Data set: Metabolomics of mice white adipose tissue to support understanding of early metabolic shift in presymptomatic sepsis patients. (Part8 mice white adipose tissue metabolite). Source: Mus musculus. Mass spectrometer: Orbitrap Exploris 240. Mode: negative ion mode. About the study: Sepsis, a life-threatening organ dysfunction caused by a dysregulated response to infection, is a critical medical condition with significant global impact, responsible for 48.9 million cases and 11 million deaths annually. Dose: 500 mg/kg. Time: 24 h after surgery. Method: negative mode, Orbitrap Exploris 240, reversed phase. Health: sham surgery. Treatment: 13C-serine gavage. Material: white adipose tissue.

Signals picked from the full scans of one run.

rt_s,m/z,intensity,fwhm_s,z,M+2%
296,197.808,8.3e4,10,-,-
296,375.969,7.5e4,3,-,-
297,251.104,2.8e5,3,1,-
297,221.843,1.4e5,13,-,-
297,396.026,1.0e5,3,-,-
297,395.157,8.3e4,3,-,-
297,153.912,6.9e4,12,-,-
297,302.136,5.8e4,3,-,-
298,219.845,2.1e5,13,-,-
298,307.856,1.5e5,25,-,-
298,148.879,7.0e4,10,-,-
298,149.887,5.6e4,25,-,-
298,265.851,5.3e4,13,-,-
298,320.886,5.2e4,14,-,-
298,326.830,1.3e5,13,-,-
298,358.173,9.9e4,2,-,-
298,465.787,8.7e4,14,-,-
298,258.916,7.2e4,24,-,-
298,172.830,6.6e4,14,-,-
299,102.949,3.7e5,8,-,-
299,511.793,1.1e5,25,-,-
299,237.934,7.1e4,12,-,-
299,308.864,5.7e4,14,-,-
300,237.088,3.8e5,3,-,-
300,476.094,3.0e5,3,-,-
300,383.114,2.0e5,3,-,-
300,349.868,9.9e4,25,1,-
300,382.011,8.2e4,3,-,-
300,248.887,8.2e4,13,-,-
300,371.981,6.8e4,3,-,-
300,207.919,5.5e4,12,-,-
300,258.146,5.4e4,3,-,-
301,325.989,3.9e5,3,-,-
301,327.986,2.4e5,3,-,-
301,300.041,1.3e5,3,-,-
301,334.081,9.9e4,3,-,-
301,290.013,7.7e4,3,-,-
301,291.021,7.4e4,3,-,-
301,301.050,7.2e4,3,-,-
301,247.963,6.0e4,10,-,-
301,326.997,5.6e4,3,-,-
301,374.011,5.2e4,3,-,-
301,245.097,1.4e5,3,-,-
301,207.976,5.2e4,49,-,-
303,357.226,1.4e5,3,-,-
303,512.928,7.2e4,4,-,-
303,466.923,5.1e4,4,-,-
303,589.074,3.4e5,3,1,-
303,571.131,2.7e5,3,-,-
303,649.148,2.4e5,2,-,-
303,135.032,2.3e5,3,-,-
303,320.173,2.3e5,3,-,-
303,588.066,2.0e5,3,-,-
303,557.137,1.9e5,3,-,-
303,335.061,1.7e5,3,-,-
303,116.929,1.4e5,40,-,-
303,326.057,1.4e5,3,-,-
303,383.043,1.3e5,3,-,-
303,205.035,1.1e5,3,-,-
303,408.001,1.0e5,3,-,-
303,157.931,9.2e4,5,-,-
303,657.061,8.9e4,3,-,-
303,431.063,8.2e4,3,-,-
303,143.952,7.0e4,5,-,-
303,735.004,6.9e4,3,-,-
303,135.029,6.8e4,2,-,-
303,66.769,6.1e4,2,-,-
303,203.087,5.6e4,3,-,-
304,366.998,1.0e5,3,-,-
304,339.838,1.0e5,53,-,-
304,427.915,7.8e4,4,-,-
304,397.031,6.1e4,3,-,-
304,434.986,5.2e4,3,-,-
304,480.991,5.1e4,4,-,-
304,415.231,1.1e5,5,-,-
304,429.912,7.7e4,4,-,-
305,401.967,2.4e5,5,1,32
305,272.162,2.1e5,2,-,-
306,283.076,7.3e4,3,-,-
306,679.080,7.2e4,3,-,-
307,267.098,3.7e5,3,1,-
307,372.225,8.4e4,3,-,-
307,345.178,7.5e4,3,-,-
307,357.251,7.5e4,3,-,-
307,332.032,1.1e5,2,-,-
307,515.130,1.1e5,3,-,-
307,396.077,9.2e4,3,-,-
307,329.183,6.8e4,2,-,-
307,311.974,5.8e4,2,-,-
307,199.899,5.3e4,15,-,-
308,336.018,3.2e5,3,-,-
308,325.989,2.2e5,3,-,-
308,432.124,2.0e5,3,-,-
308,330.167,1.7e5,3,-,-
308,327.986,1.3e5,3,-,-
308,354.107,1.0e5,3,-,-
308,338.015,1.0e5,2,-,-
308,300.042,7.5e4,2,-,-
308,318.131,6.6e4,3,-,-
308,301.050,6.6e4,3,-,-
308,381.126,6.2e4,3,-,-
309,428.215,1.5e5,3,-,-
309,408.029,3.2e5,3,1,-
309,433.978,8.7e4,3,-,-
309,434.985,7.5e4,3,-,-
309,363.032,6.9e4,3,-,-
309,435.974,6.3e4,3,-,-
309,237.088,6.2e4,3,-,-
309,273.065,5.5e4,5,-,-
310,294.110,2.2e5,3,-,-
310,376.066,1.5e5,3,-,-
310,344.077,1.2e5,2,-,-
310,316.152,7.2e4,3,-,-
310,255.822,5.5e4,15,-,-
310,536.113,5.2e4,3,-,-
311,483.221,6.4e4,3,-,-
311,365.071,3.0e5,3,1,-
311,703.342,1.8e5,3,2,-
311,413.917,1.7e5,3,-,-
311,411.920,1.6e5,3,-,-
311,287.055,1.2e5,2,-,-
311,458.262,7.7e4,3,-,-
311,367.048,6.5e4,3,-,-
312,102.949,3.7e5,10,-,-
312,471.225,1.9e5,3,-,-
312,182.046,1.0e5,3,-,-
312,343.198,8.8e4,3,-,-
312,288.157,7.4e4,3,-,-
312,315.167,7.3e4,3,-,-
312,383.071,5.2e4,3,-,-
313,899.030,1.3e5,3,2,-
313,503.274,1.0e5,3,-,-
313,385.257,6.1e4,5,-,-
313,459.997,1.4e5,3,-,-
313,391.129,1.2e5,3,-,-
313,559.922,8.0e4,3,-,-
313,382.054,5.8e4,3,-,-
313,494.965,5.4e4,3,-,-
314,308.125,3.2e5,3,1,-
314,402.113,1.5e5,4,-,-
314,743.349,1.2e5,3,-,-
314,329.220,6.9e4,3,-,-
314,349.188,6.7e4,3,-,-
315,332.031,3.4e5,3,-,-
315,322.003,2.4e5,3,-,-
315,311.974,2.3e5,3,-,-
315,313.971,1.3e5,3,-,-
315,324.097,1.1e5,3,-,-
315,287.034,9.5e4,3,-,-
315,323.999,7.8e4,3,-,-
315,410.157,7.5e4,2,-,-
315,286.026,5.3e4,3,-,-
315,380.082,3.4e5,3,-,-
315,411.012,2.6e5,3,-,-
315,412.020,1.8e5,3,-,-
315,371.071,1.7e5,3,1,-
315,302.066,1.4e5,2,-,-
315,329.085,1.2e5,2,-,-
315,334.077,7.5e4,3,-,-
315,392.951,7.1e4,3,-,-
315,257.078,5.7e4,3,-,-
315,366.131,5.4e4,3,-,-
315,285.909,5.1e4,15,-,-
316,281.114,2.1e5,3,-,-
316,400.983,1.8e5,3,1,30
316,390.954,1.2e5,3,-,-
316,329.183,8.2e4,2,-,-
317,256.955,1.3e5,43,-,-
317,125.873,4.0e5,15,-,-
317,217.866,3.0e5,15,-,-
317,127.870,2.8e5,9,-,-
317,219.845,1.7e5,15,-,-
317,307.856,1.3e5,16,-,-
317,205.840,1.2e5,7,-,-
317,326.830,1.2e5,9,-,-
317,221.842,1.1e5,15,-,-
317,197.890,8.0e4,9,-,-
317,193.877,7.8e4,9,-,-
317,207.919,6.0e4,8,-,-
318,344.183,3.8e5,3,-,-
318,126.881,2.9e5,9,-,-
318,229.874,2.5e5,16,-,-
318,385.997,2.1e5,3,-,-
318,239.903,2.0e5,16,-,-
318,375.968,2.0e5,3,-,-
318,396.026,1.9e5,3,-,-
318,164.836,1.6e5,17,-,-
318,197.902,1.4e5,15,-,-
318,377.965,1.0e5,3,-,-
318,138.907,9.3e4,16,-,-
318,153.900,7.9e4,9,-,-
318,331.178,7.5e4,3,-,-
318,92.920,5.7e4,15,-,-
318,223.902,5.3e4,15,-,-
319,233.097,2.7e5,3,-,-
319,357.961,1.8e5,3,-,-
319,321.985,1.4e5,3,-,-
319,332.013,1.2e5,3,-,-
319,238.858,1.0e5,16,-,-
319,359.958,1.0e5,3,-,-
319,374.157,1.0e5,5,-,-
319,350.034,4.0e5,3,-,-
319,340.005,2.7e5,3,-,-
319,342.002,1.6e5,3,-,-
319,352.031,1.5e5,3,-,-
319,486.269,1.4e5,3,-,-
319,341.012,1.1e5,3,-,-
319,315.065,1.0e5,3,-,-
319,305.036,9.6e4,3,-,-
319,365.135,6.2e4,3,-,-
319,343.010,5.6e4,3,-,-
320,407.933,2.3e5,3,-,-
320,417.962,2.0e5,3,-,-
320,409.930,1.3e5,3,1,-
320,346.162,1.1e5,3,-,-
320,482.918,1.1e5,3,-,-
321,567.144,3.2e5,3,-,-
321,382.993,3.0e5,3,-,-
321,427.991,2.8e5,3,1,-
321,295.094,2.0e5,3,-,-
321,372.964,1.5e5,3,-,-
321,151.027,1.5e5,3,-,-
321,351.055,1.2e5,3,-,-
321,346.064,9.6e4,3,-,-
321,834.982,8.9e4,3,2,-
321,277.083,8.8e4,3,-,-
321,308.102,7.9e4,3,-,-
321,910.541,7.0e4,3,2,-
321,419.959,5.1e4,3,-,-
321,444.002,3.7e5,3,1,-
321,468.942,3.3e5,3,-,-
321,469.949,3.2e5,3,-,-
321,488.999,3.0e5,3,1,-
321,478.970,2.7e5,3,-,-
321,471.946,2.2e5,3,-,-
321,470.937,1.7e5,3,-,-
321,433.973,1.6e5,3,-,-
321,485.005,1.5e5,3,-,-
321,290.118,1.5e5,3,-,-
321,589.932,1.4e5,3,-,-
321,504.919,1.3e5,3,-,-
321,412.064,1.1e5,3,-,-
321,366.167,1.0e5,3,-,-
321,480.968,1.0e5,3,-,-
321,460.046,1.0e5,3,-,-
321,316.151,8.8e4,3,-,-
321,528.953,7.3e4,3,-,-
321,506.915,6.9e4,3,-,-
321,131.035,6.9e4,3,-,-
321,435.970,6.6e4,3,-,-
321,538.982,6.5e4,3,-,-
321,511.989,5.9e4,3,-,-
321,134.048,5.7e4,4,-,-
321,373.172,5.3e4,3,-,-
322,387.225,7.4e4,4,-,-
323,302.066,1.7e5,3,-,-
323,414.247,8.2e4,3,-,-
323,465.787,6.6e4,25,-,-
323,329.085,5.6e4,3,-,-
323,312.095,4.0e5,3,-,-
323,390.954,1.8e5,3,-,-
323,301.131,1.7e5,3,1,-
323,400.983,1.7e5,3,-,-
323,411.012,1.5e5,3,-,-
323,392.951,1.0e5,3,-,-
323,266.089,1.0e5,3,-,-
323,304.063,5.3e4,3,-,-
324,292.167,2.1e5,3,1,-
324,395.157,1.3e5,3,-,-
324,373.220,1.2e5,3,-,-
324,199.007,9.2e4,3,-,-
324,240.855,6.1e4,9,-,-
325,219.845,1.8e5,9,-,-
325,221.842,1.3e5,9,-,-
325,402.200,9.2e4,3,-,-
325,170.833,9.0e4,9,-,-
325,167.928,8.2e4,9,-,-
325,223.902,5.6e4,8,-,-
325,453.786,5.3e4,9,-,-
325,380.967,5.2e4,5,-,-
325,172.830,5.5e4,9,-,-
326,434.990,2.1e5,3,-,-
326,389.984,1.7e5,3,-,-
326,400.013,1.4e5,3,-,-
326,580.921,1.4e5,3,-,-
326,410.042,1.2e5,3,-,-
326,424.961,1.1e5,4,-,-
326,451.034,1.1e5,3,-,-
326,391.981,1.0e5,3,-,-
326,570.892,6.3e4,4,-,-
326,502.978,6.2e4,3,-,-
327,479.988,3.3e5,3,-,-
327,469.959,3.2e5,3,-,-
327,233.097,2.9e5,3,-,-
327,357.961,2.0e5,3,-,-
327,321.985,1.3e5,3,-,-
327,414.247,1.3e5,3,1,-
327,471.956,1.2e5,3,-,-
327,359.958,1.1e5,3,-,-
327,615.302,1.0e5,3,-,-
327,495.907,9.6e4,3,-,-
327,497.904,9.2e4,3,-,-
327,332.014,8.3e4,3,-,-
327,519.941,5.5e4,3,-,-
327,384.988,2.6e5,3,-,-
327,395.017,2.5e5,3,-,-
327,296.100,1.6e5,3,-,-
327,438.983,1.5e5,3,-,-
327,374.959,1.4e5,3,-,-
327,316.188,1.4e5,7,1,-
327,440.981,1.4e5,3,-,-
327,376.956,7.8e4,3,-,-
327,482.790,5.9e4,24,-,-
328,336.859,3.8e5,9,1,22
328,136.910,3.1e5,10,-,-
328,657.349,1.4e5,3,1,-
328,248.887,1.1e5,9,-,-
328,182.897,9.6e4,9,-,-
328,258.916,7.7e4,9,-,-
328,163.929,7.3e4,9,-,-
328,258.146,7.1e4,3,-,-
328,92.920,6.9e4,9,-,-
328,308.864,6.9e4,9,-,-
328,336.157,6.0e4,3,-,-
328,203.906,5.5e4,9,-,-
328,243.890,5.2e4,9,-,-
329,132.868,3.6e5,13,-,-
329,221.947,3.2e5,26,-,-
329,217.866,3.1e5,8,-,-
329,180.900,3.1e5,9,-,-
329,127.870,3.0e5,8,-,-
329,227.894,2.9e5,8,-,-
329,134.865,2.9e5,9,-,-
329,126.881,2.9e5,3,-,-
329,170.871,2.5e5,9,-,-
329,155.874,2.0e5,9,-,-
329,128.878,2.0e5,9,-,-
329,211.918,1.7e5,8,-,-
329,172.868,1.7e5,9,-,-
329,326.830,1.7e5,9,-,-
329,197.902,1.6e5,8,-,-
329,187.861,1.6e5,11,-,-
329,177.957,1.5e5,27,-,-
329,183.848,1.5e5,9,-,-
329,207.837,1.4e5,8,-,-
329,205.840,1.3e5,7,-,-
329,157.872,1.3e5,9,-,-
329,238.858,1.1e5,9,-,-
329,189.858,1.1e5,9,-,-
329,138.907,1.1e5,9,-,-
329,193.877,9.9e4,9,-,-
329,153.900,9.9e4,9,-,-
329,185.845,9.8e4,9,-,-
329,197.890,8.9e4,9,-,-
329,527.368,8.7e4,3,-,-
329,149.887,8.3e4,9,-,-
329,207.919,7.2e4,9,-,-
329,320.886,6.5e4,11,-,-
329,219.863,6.0e4,8,-,-
329,213.915,5.5e4,8,-,-
329,328.827,5.4e4,9,-,-
329,334.864,5.2e4,9,-,-
329,238.875,5.1e4,7,-,-
329,123.902,8.1e4,9,-,-
330,558.161,3.2e5,2,-,-
330,307.016,3.2e5,2,-,-
330,112.040,2.6e5,3,-,-
330,363.050,1.8e5,2,-,-
330,463.983,1.4e5,5,-,-
330,321.001,1.4e5,3,-,-
330,385.032,1.2e5,3,-,-
330,296.987,1.2e5,2,-,-
330,263.026,1.1e5,3,-,-
330,315.049,1.0e5,2,-,-
330,376.011,8.7e4,2,-,-
330,309.013,8.7e4,3,-,-
330,346.162,6.5e4,3,-,-
330,373.173,5.1e4,2,-,-
331,217.119,3.6e5,3,-,-
331,297.995,3.5e5,4,-,-
331,475.983,3.0e5,4,-,-
331,273.055,3.0e5,5,-,-
331,400.179,2.8e5,3,1,-
331,310.020,2.4e5,4,-,-
331,299.992,2.2e5,4,-,-
331,607.269,1.7e5,3,-,-
331,442.173,1.7e5,3,-,-
331,326.060,1.3e5,4,-,-
331,615.303,1.2e5,3,-,-
331,488.178,1.2e5,3,-,-
331,386.039,1.1e5,4,-,-
331,330.167,1.0e5,3,-,-
331,240.109,9.8e4,3,-,-
331,255.045,8.1e4,3,-,-
331,366.131,6.6e4,4,-,-
331,302.136,6.6e4,3,-,-
331,175.942,5.7e4,17,-,-
331,744.421,3.9e5,3,-,-
331,359.055,3.4e5,3,1,-
331,443.162,2.8e5,3,-,-
